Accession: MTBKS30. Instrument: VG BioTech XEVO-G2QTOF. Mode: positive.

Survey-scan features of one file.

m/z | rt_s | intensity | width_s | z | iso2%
117.935 | 5 | 4.7e2 | 3 | - | -
186.957 | 5 | 8.1e2 | 6 | - | -
159.967 | 6 | 4.3e2 | 3 | - | -
186.957 | 10 | 9.9e2 | 8 | 1 | -
145.929 | 11 | 4.4e2 | 1 | - | -
163.939 | 11 | 4.9e2 | 2 | - | -
118.943 | 12 | 4.6e2 | 2 | - | -
163.940 | 16 | 4.9e2 | 2 | - | -
182.986 | 17 | 5.7e2 | 2 | - | -
117.934 | 18 | 4.5e2 | 3 | - | -
113.964 | 19 | 8.0e2 | 2 | - | -
118.944 | 20 | 4.3e2 | 2 | - | -
182.985 | 21 | 4.5e2 | 5 | - | -
186.953 | 25 | 5.4e2 | 1 | - | -
128.949 | 26 | 6.3e2 | 1 | - | -
186.956 | 27 | 8.6e2 | 16 | - | -
163.942 | 27 | 5.5e2 | 2 | - | -
128.951 | 29 | 7.5e2 | 8 | - | -
143.959 | 34 | 4.5e2 | 3 | - | -
159.967 | 34 | 4.3e2 | 5 | - | -
128.948 | 35 | 4.8e2 | 1 | - | -
163.940 | 35 | 4.3e2 | 2 | - | -
113.963 | 39 | 4.6e2 | 3 | - | -
113.966 | 40 | 4.9e2 | 1 | - | -
130.969 | 42 | 6.7e2 | 1 | - | -
163.941 | 42 | 4.6e2 | 1 | - | -
130.019 | 42 | 7.6e2 | 1 | - | -
226.992 | 43 | 7.7e2 | 1 | - | -
82.013 | 43 | 6.3e2 | 1 | - | -
243.004 | 43 | 5.5e2 | 1 | - | -
527.895 | 43 | 4.4e2 | 1 | - | -
412.924 | 44 | 1.1e3 | 1 | - | -
240.954 | 44 | 5.5e2 | 2 | - | -
271.947 | 44 | 5.3e2 | 1 | - | -
106.004 | 44 | 5.0e2 | 1 | - | -
386.918 | 44 | 6.6e2 | 1 | - | -
613.899 | 44 | 5.5e2 | 1 | - | -
497.911 | 44 | 5.2e2 | 1 | - | -
526.896 | 44 | 7.5e2 | 2 | - | -
583.901 | 44 | 5.3e2 | 2 | - | -
526.915 | 44 | 6.8e2 | 1 | - | -
185.961 | 44 | 6.6e2 | 3 | - | -
355.932 | 44 | 5.7e2 | 1 | - | -
386.926 | 44 | 8.8e2 | 3 | - | -
107.001 | 44 | 6.0e2 | 3 | - | -
644.883 | 44 | 5.2e2 | 1 | 1 | -
356.928 | 44 | 5.1e2 | 1 | - | -
265.017 | 45 | 8.4e2 | 4 | - | -
582.895 | 45 | 7.3e2 | 3 | - | -
204.964 | 45 | 4.3e2 | 1 | - | -
412.923 | 45 | 1.3e3 | 4 | - | -
116.986 | 45 | 1.3e3 | 4 | - | -
219.985 | 45 | 9.6e2 | 3 | - | -
158.012 | 45 | 5.6e2 | 1 | - | -
413.877 | 45 | 4.8e2 | 2 | - | -
610.898 | 45 | 8.9e2 | 2 | - | -
297.945 | 45 | 6.2e2 | 1 | - | -
354.943 | 45 | 5.6e2 | 1 | - | -
584.886 | 45 | 5.6e2 | 2 | - | -
754.866 | 45 | 4.8e2 | 1 | - | -
82.537 | 45 | 1.1e3 | 3 | - | -
524.906 | 45 | 1.1e3 | 3 | - | -
526.905 | 45 | 1.0e3 | 1 | - | -
82.014 | 45 | 1.0e3 | 3 | - | -
398.902 | 45 | 1.0e3 | 1 | - | -
468.912 | 45 | 5.1e2 | 1 | - | -
470.912 | 45 | 5.0e2 | 3 | - | -
73.532 | 45 | 1.3e3 | 3 | - | -
525.906 | 45 | 9.4e2 | 3 | - | -
356.934 | 45 | 6.5e2 | 3 | - | -
542.881 | 45 | 4.3e2 | 2 | - | -
411.925 | 45 | 1.3e3 | 3 | - | -
88.991 | 45 | 1.2e3 | 3 | - | -
134.000 | 45 | 1.1e3 | 4 | - | -
612.892 | 45 | 1.0e3 | 2 | - | -
498.905 | 45 | 7.3e2 | 1 | - | -
355.939 | 45 | 7.0e2 | 2 | - | -
287.962 | 45 | 5.6e2 | 2 | - | -
68.982 | 45 | 1.2e3 | 3 | - | -
296.944 | 45 | 1.1e3 | 4 | - | -
220.983 | 45 | 1.1e3 | 3 | - | -
115.989 | 45 | 1.1e3 | 4 | - | -
398.907 | 45 | 1.1e3 | 3 | - | -
84.960 | 45 | 1.0e3 | 2 | - | -
584.902 | 45 | 6.0e2 | 1 | - | -
423.956 | 45 | 4.4e2 | 2 | - | -
239.967 | 45 | 9.3e2 | 2 | - | -
524.897 | 45 | 8.3e2 | 1 | - | -
227.987 | 45 | 7.7e2 | 3 | - | -
611.895 | 45 | 6.7e2 | 3 | - | -
113.010 | 45 | 6.2e2 | 2 | - | -
284.928 | 45 | 6.1e2 | 3 | - | -
451.909 | 45 | 6.0e2 | 2 | - | -
497.913 | 45 | 5.5e2 | 1 | - | -
428.898 | 45 | 4.3e2 | 1 | - | -
286.959 | 45 | 1.3e3 | 3 | - | -
314.955 | 45 | 9.2e2 | 3 | - | -
450.904 | 45 | 9.1e2 | 2 | - | -
426.904 | 45 | 8.3e2 | 3 | - | -
583.892 | 45 | 7.5e2 | 1 | - | -
655.869 | 45 | 6.7e2 | 2 | - | -
288.958 | 45 | 6.3e2 | 3 | - | -
451.900 | 45 | 4.8e2 | 3 | - | -
185.964 | 46 | 7.3e2 | 1 | - | -
66.019 | 46 | 7.3e2 | 2 | - | -
540.890 | 46 | 6.0e2 | 2 | - | -
643.871 | 46 | 5.1e2 | 2 | - | -
399.906 | 46 | 4.6e2 | 1 | - | -
287.960 | 46 | 4.5e2 | 1 | - | -
312.922 | 46 | 1.1e3 | 3 | 1 | 28
87.994 | 46 | 9.0e2 | 4 | - | -
654.874 | 46 | 6.6e2 | 1 | - | -
68.977 | 46 | 6.1e2 | 1 | - | -
413.872 | 46 | 5.3e2 | 2 | - | -
425.960 | 46 | 4.4e2 | 1 | - | -
134.996 | 46 | 1.3e3 | 4 | - | -
243.002 | 46 | 7.6e2 | 3 | - | -
643.890 | 46 | 7.4e2 | 2 | - | -
157.017 | 46 | 7.1e2 | 4 | - | -
656.865 | 46 | 6.6e2 | 3 | - | -
228.966 | 46 | 4.4e2 | 2 | - | -
496.911 | 46 | 7.3e2 | 3 | - | -
157.013 | 46 | 6.3e2 | 1 | - | -
297.945 | 46 | 5.6e2 | 2 | - | -
413.918 | 46 | 5.1e2 | 1 | - | -
452.901 | 46 | 7.5e2 | 3 | - | -
583.894 | 46 | 5.9e2 | 1 | - | -
644.873 | 46 | 5.0e2 | 1 | - | -
94.045 | 46 | 1.1e3 | 4 | - | -
582.881 | 46 | 4.4e2 | 1 | - | -
239.965 | 46 | 8.3e2 | 1 | - | -
527.913 | 46 | 5.4e2 | 3 | - | -
400.907 | 46 | 6.3e2 | 2 | 1 | -
413.924 | 46 | 6.0e2 | 2 | - | -
298.941 | 46 | 5.9e2 | 1 | - | -
286.961 | 47 | 1.1e3 | 1 | - | -
450.907 | 47 | 7.4e2 | 1 | - | -
314.957 | 47 | 6.6e2 | 1 | - | -
398.913 | 47 | 8.9e2 | 1 | - | -
227.990 | 47 | 5.2e2 | 1 | - | -
234.183 | 47 | 5.6e2 | 2 | - | -
146.165 | 47 | 1.4e3 | 3 | 1 | -
434.853 | 47 | 8.2e2 | 1 | 1 | 83
238.904 | 47 | 1.2e3 | 1 | 1 | -
324.865 | 47 | 9.9e2 | 1 | - | -
405.833 | 48 | 5.2e2 | 2 | - | -
522.808 | 48 | 4.5e2 | 1 | - | -
406.827 | 48 | 1.2e3 | 1 | - | -
604.774 | 48 | 5.4e2 | 1 | - | -
602.762 | 48 | 4.5e2 | 1 | - | -
602.783 | 48 | 4.9e2 | 1 | - | -
405.826 | 48 | 4.8e2 | 1 | - | -
686.734 | 48 | 4.2e2 | 1 | - | -
574.750 | 48 | 8.1e2 | 1 | - | -
742.673 | 48 | 7.1e2 | 1 | - | -
824.627 | 48 | 5.0e2 | 1 | - | -
492.789 | 48 | 4.8e2 | 1 | - | -
910.611 | 48 | 4.5e2 | 1 | - | -
656.715 | 48 | 1.2e3 | 1 | 1 | 80
740.679 | 48 | 9.7e2 | 2 | - | -
658.724 | 48 | 7.6e2 | 1 | - | -
572.751 | 48 | 1.2e3 | 1 | - | -
274.874 | 48 | 7.6e2 | 3 | - | -
994.561 | 48 | 5.4e2 | 1 | - | -
826.630 | 48 | 5.3e2 | 1 | - | -
1078.517 | 48 | 5.3e2 | 1 | - | -
1048.502 | 49 | 9.8e2 | 0 | - | -
1214.442 | 49 | 5.2e2 | 0 | - | -
740.659 | 49 | 5.0e2 | 1 | - | -
910.597 | 49 | 4.9e2 | 1 | - | -
1021.519 | 49 | 4.3e2 | 1 | - | -
293.851 | 49 | 5.2e2 | 2 | - | -
459.775 | 49 | 1.1e3 | 2 | - | -
963.535 | 49 | 7.3e2 | 2 | - | -
1005.519 | 49 | 7.3e2 | 1 | - | -
1215.425 | 49 | 6.7e2 | 1 | - | -
526.757 | 49 | 5.9e2 | 1 | - | -
1089.473 | 49 | 4.8e2 | 1 | - | -
878.555 | 49 | 5.5e2 | 1 | - | -
1105.487 | 49 | 4.5e2 | 1 | 1 | -
1299.393 | 49 | 4.3e2 | 1 | - | -
1048.492 | 49 | 1.4e3 | 1 | 1 | -
1046.502 | 49 | 1.2e3 | 1 | 1 | -
1130.458 | 49 | 8.6e2 | 1 | 1 | -
1384.347 | 49 | 6.7e2 | 1 | 1 | 55
1089.494 | 49 | 5.1e2 | 1 | - | -
630.685 | 49 | 4.5e2 | 2 | - | -
1131.480 | 49 | 4.5e2 | 1 | - | -
1216.417 | 49 | 1.0e3 | 1 | 1 | 56
1300.382 | 49 | 8.5e2 | 1 | 1 | -
1090.485 | 49 | 8.4e2 | 1 | - | -
1006.509 | 49 | 6.0e2 | 1 | - | -
1468.288 | 49 | 5.3e2 | 1 | - | -
123.928 | 49 | 5.0e2 | 1 | - | -
462.767 | 49 | 1.4e3 | 1 | - | -
1132.451 | 49 | 1.3e3 | 1 | - | -
376.807 | 49 | 1.1e3 | 2 | - | -
712.671 | 49 | 8.5e2 | 1 | - | -
1006.521 | 49 | 7.0e2 | 1 | 1 | 30
1174.443 | 49 | 6.6e2 | 1 | - | -
1298.385 | 49 | 4.9e2 | 2 | - | -
1302.406 | 49 | 4.7e2 | 1 | - | -
1173.440 | 49 | 4.7e2 | 1 | - | -
921.559 | 49 | 7.3e2 | 1 | 1 | -
1214.416 | 49 | 6.2e2 | 1 | - | -
1134.456 | 49 | 4.7e2 | 2 | - | -
1130.481 | 50 | 6.2e2 | 1 | - | -
1050.492 | 50 | 5.5e2 | 1 | - | -
879.570 | 50 | 4.3e2 | 2 | - | -
543.728 | 50 | 9.3e2 | 1 | - | -
210.884 | 50 | 7.0e2 | 2 | - | -
296.815 | 50 | 7.2e2 | 2 | - | -
464.725 | 50 | 6.4e2 | 1 | - | -
464.744 | 50 | 4.4e2 | 1 | - | -
296.807 | 50 | 1.0e3 | 1 | - | -
548.700 | 50 | 8.3e2 | 1 | - | -
716.617 | 50 | 6.2e2 | 1 | - | -
380.782 | 50 | 5.9e2 | 1 | - | -
634.656 | 50 | 5.9e2 | 1 | - | -
418.731 | 50 | 5.6e2 | 1 | - | -
466.727 | 50 | 4.7e2 | 1 | - | -
265.924 | 50 | 1.1e3 | 2 | - | -
450.741 | 50 | 9.9e2 | 1 | - | -
448.742 | 50 | 8.3e2 | 1 | - | -
601.768 | 50 | 7.8e2 | 1 | - | -
517.811 | 50 | 6.3e2 | 1 | - | -
642.799 | 50 | 4.8e2 | 1 | - | -
870.546 | 50 | 4.4e2 | 1 | - | -
292.935 | 50 | 1.1e3 | 1 | - | -
499.803 | 50 | 4.6e2 | 1 | - | -
532.717 | 50 | 8.6e2 | 1 | - | -
448.752 | 50 | 8.1e2 | 1 | - | -
331.876 | 51 | 1.1e3 | 1 | - | -
382.766 | 51 | 5.0e2 | 1 | - | -
618.658 | 51 | 4.9e2 | 1 | - | -
616.673 | 51 | 4.3e2 | 1 | - | -
450.750 | 51 | 5.0e2 | 1 | - | -
306.950 | 51 | 1.4e3 | 1 | - | -
465.043 | 51 | 9.7e2 | 1 | - | -
236.079 | 51 | 9.1e2 | 2 | - | -
392.911 | 51 | 4.8e2 | 1 | - | -
214.847 | 51 | 1.4e3 | 2 | - | -
183.960 | 51 | 1.2e3 | 1 | - | -
165.967 | 51 | 1.0e3 | 1 | - | -
196.857 | 51 | 5.4e2 | 1 | - | -
524.672 | 51 | 5.1e2 | 1 | - | -
323.842 | 51 | 6.8e2 | 1 | - | -
272.787 | 51 | 4.4e2 | 1 | - | -
321.846 | 51 | 1.1e3 | 1 | - | -
296.921 | 51 | 5.8e2 | 0 | - | -
335.866 | 51 | 5.2e2 | 1 | - | -
383.843 | 51 | 8.5e2 | 1 | - | -
222.027 | 51 | 7.5e2 | 1 | - | -
455.013 | 51 | 4.9e2 | 1 | - | -
167.022 | 51 | 1.4e3 | 1 | - | -
173.128 | 51 | 7.5e2 | 1 | - | -
186.041 | 51 | 4.5e2 | 1 | - | -
231.134 | 52 | 8.1e2 | 2 | 1 | -
171.018 | 52 | 8.0e2 | 1 | - | -
106.050 | 52 | 6.7e2 | 2 | - | -
88.040 | 52 | 6.6e2 | 1 | - | -
176.894 | 52 | 5.2e2 | 1 | - | -
214.841 | 52 | 6.5e2 | 1 | - | -
397.863 | 52 | 6.4e2 | 1 | - | -
187.030 | 52 | 6.1e2 | 1 | - | -
394.969 | 52 | 4.2e2 | 0 | - | -
175.120 | 52 | 1.3e3 | 1 | - | -
348.773 | 52 | 7.3e2 | 1 | - | -
160.098 | 52 | 7.2e2 | 2 | - | -
345.890 | 52 | 4.7e2 | 1 | - | -
120.066 | 52 | 1.3e3 | 2 | - | -
160.095 | 52 | 7.8e2 | 1 | - | -
517.009 | 52 | 7.6e2 | 0 | - | -
348.785 | 52 | 4.5e2 | 1 | - | -
222.032 | 52 | 4.3e2 | 1 | - | -
133.061 | 52 | 9.8e2 | 2 | - | -
394.984 | 52 | 8.8e2 | 1 | 1 | -
214.060 | 52 | 8.8e2 | 2 | - | -
116.034 | 52 | 8.5e2 | 2 | - | -
101.072 | 52 | 5.3e2 | 1 | - | -
304.150 | 52 | 1.0e3 | 2 | - | -
530.914 | 52 | 5.1e2 | 1 | - | -
115.088 | 52 | 5.6e2 | 1 | - | -
181.071 | 52 | 4.5e2 | 1 | - | -
186.017 | 52 | 1.3e3 | 2 | - | -
286.137 | 52 | 4.6e2 | 1 | - | -
311.064 | 52 | 4.5e2 | 1 | - | -
175.115 | 52 | 4.5e2 | 0 | - | -
279.049 | 53 | 1.2e3 | 3 | - | -
258.112 | 53 | 6.1e2 | 2 | - | -
298.994 | 53 | 4.9e2 | 2 | - | -
490.180 | 53 | 6.1e2 | 1 | - | -
109.030 | 53 | 5.2e2 | 1 | - | -
98.060 | 53 | 4.9e2 | 2 | - | -
231.132 | 53 | 5.1e2 | 1 | - | -
249.036 | 53 | 1.1e3 | 2 | - | -
115.086 | 53 | 5.1e2 | 2 | - | -
176.102 | 53 | 1.1e3 | 2 | - | -
134.081 | 53 | 1.1e3 | 2 | - | -
285.014 | 53 | 7.2e2 | 2 | - | -
383.080 | 53 | 6.0e2 | 1 | - | -
235.166 | 53 | 9.3e2 | 1 | - | -
222.022 | 53 | 7.5e2 | 1 | - | -
116.067 | 53 | 5.8e2 | 1 | - | -
98.984 | 54 | 1.4e3 | 2 | - | -
176.096 | 54 | 6.0e2 | 1 | - | -
184.065 | 54 | 7.5e2 | 1 | - | -
203.149 | 54 | 4.6e2 | 2 | - | -
189.123 | 55 | 1.4e3 | 2 | - | -
543.127 | 55 | 4.9e2 | 2 | - | -
383.098 | 55 | 1.1e3 | 2 | - | -
307.045 | 55 | 5.2e2 | 1 | - | -
174.076 | 55 | 5.0e2 | 1 | - | -
166.085 | 55 | 4.2e2 | 4 | - | -
351.056 | 56 | 4.7e2 | 1 | - | -
455.110 | 56 | 5.4e2 | 0 | - | -
652.223 | 56 | 1.3e3 | 1 | - | -
441.107 | 56 | 1.0e3 | 1 | - | -
193.072 | 56 | 6.9e2 | 1 | - | -
491.176 | 56 | 4.6e2 | 2 | - | -
247.062 | 56 | 1.3e3 | 1 | - | -
156.102 | 56 | 9.6e2 | 3 | - | -
161.091 | 56 | 7.6e2 | 3 | - | -
231.172 | 56 | 6.2e2 | 2 | - | -
638.214 | 56 | 5.7e2 | 2 | - | -
128.036 | 56 | 5.3e2 | 1 | - | -
505.174 | 56 | 5.2e2 | 1 | - | -
652.256 | 56 | 4.5e2 | 1 | - | -
335.073 | 56 | 7.6e2 | 1 | - | -
264.069 | 56 | 5.6e2 | 1 | - | -
448.161 | 56 | 4.6e2 | 1 | - | -
476.162 | 56 | 1.1e3 | 1 | - | -
458.183 | 56 | 8.7e2 | 1 | - | -
544.154 | 56 | 7.9e2 | 1 | - | -
149.063 | 56 | 6.8e2 | 2 | - | -
783.222 | 56 | 5.9e2 | 1 | 1 | -
384.091 | 56 | 5.2e2 | 1 | - | -
545.136 | 56 | 1.1e3 | 3 | - | -
69.034 | 56 | 9.0e2 | 3 | - | -
193.068 | 56 | 6.2e2 | 1 | - | -
275.127 | 56 | 4.7e2 | 1 | - | -
432.170 | 56 | 4.2e2 | 2 | - | -
705.176 | 56 | 5.1e2 | 1 | - | -
87.044 | 56 | 4.3e2 | 3 | - | -
256.087 | 57 | 1.3e3 | 1 | - | -
190.109 | 57 | 5.8e2 | 2 | - | -
333.142 | 57 | 5.1e2 | 1 | - | -
157.049 | 57 | 4.6e2 | 3 | - | -
441.100 | 57 | 1.4e3 | 3 | - | -
205.118 | 57 | 1.0e3 | 1 | - | -
199.065 | 57 | 1.0e3 | 2 | - | -
175.109 | 57 | 9.2e2 | 2 | - | -
157.014 | 57 | 8.8e2 | 1 | - | -
686.271 | 57 | 6.3e2 | 0 | - | -
264.073 | 57 | 5.9e2 | 1 | - | -
295.100 | 57 | 5.4e2 | 1 | - | -
168.059 | 57 | 5.0e2 | 1 | - | -
109.029 | 57 | 1.3e3 | 3 | - | -
171.112 | 57 | 7.7e2 | 2 | - | -
285.119 | 57 | 6.0e2 | 2 | - | -
158.115 | 57 | 6.0e2 | 1 | - | -
272.119 | 57 | 5.5e2 | 1 | - | -
275.130 | 57 | 5.4e2 | 1 | - | -
279.049 | 57 | 1.4e3 | 2 | - | -
236.149 | 57 | 7.9e2 | 3 | - | -
202.107 | 57 | 5.6e2 | 2 | - | -
152.057 | 57 | 4.6e2 | 2 | - | -
115.039 | 57 | 1.1e3 | 3 | - | -
99.044 | 57 | 9.3e2 | 3 | - | -
193.071 | 57 | 8.6e2 | 1 | - | -
225.014 | 57 | 8.4e2 | 1 | - | -
174.113 | 57 | 7.9e2 | 4 | - | -
222.098 | 57 | 5.4e2 | 1 | - | -
183.069 | 57 | 5.0e2 | 1 | - | -
384.079 | 57 | 4.7e2 | 2 | - | -
252.144 | 57 | 4.3e2 | 1 | - | -
162.112 | 57 | 1.0e3 | 3 | 1 | -
146.118 | 57 | 9.0e2 | 2 | - | -
146.092 | 57 | 8.7e2 | 2 | - | -
326.115 | 57 | 8.5e2 | 2 | - | -
182.081 | 57 | 8.2e2 | 4 | - | -
153.075 | 57 | 7.9e2 | 2 | - | -
225.019 | 57 | 7.6e2 | 1 | - | -
143.034 | 57 | 7.4e2 | 2 | - | -
129.054 | 57 | 7.1e2 | 2 | - | -
188.124 | 57 | 6.3e2 | 1 | - | -
146.050 | 57 | 5.5e2 | 2 | - | -
139.038 | 57 | 5.3e2 | 3 | - | -
445.189 | 57 | 4.5e2 | 2 | 1 | -
117.055 | 57 | 4.3e2 | 2 | - | -
686.251 | 57 | 1.2e3 | 2 | - | -
186.076 | 57 | 7.5e2 | 2 | - | -
422.198 | 57 | 6.3e2 | 1 | - | -
275.118 | 57 | 6.1e2 | 1 | - | -
307.103 | 57 | 5.7e2 | 1 | - | -
295.103 | 57 | 5.6e2 | 1 | - | -
111.044 | 57 | 5.5e2 | 3 | - | -
705.188 | 57 | 5.4e2 | 1 | - | -
150.077 | 57 | 4.7e2 | 2 | - | -
365.111 | 57 | 4.4e2 | 1 | - | -
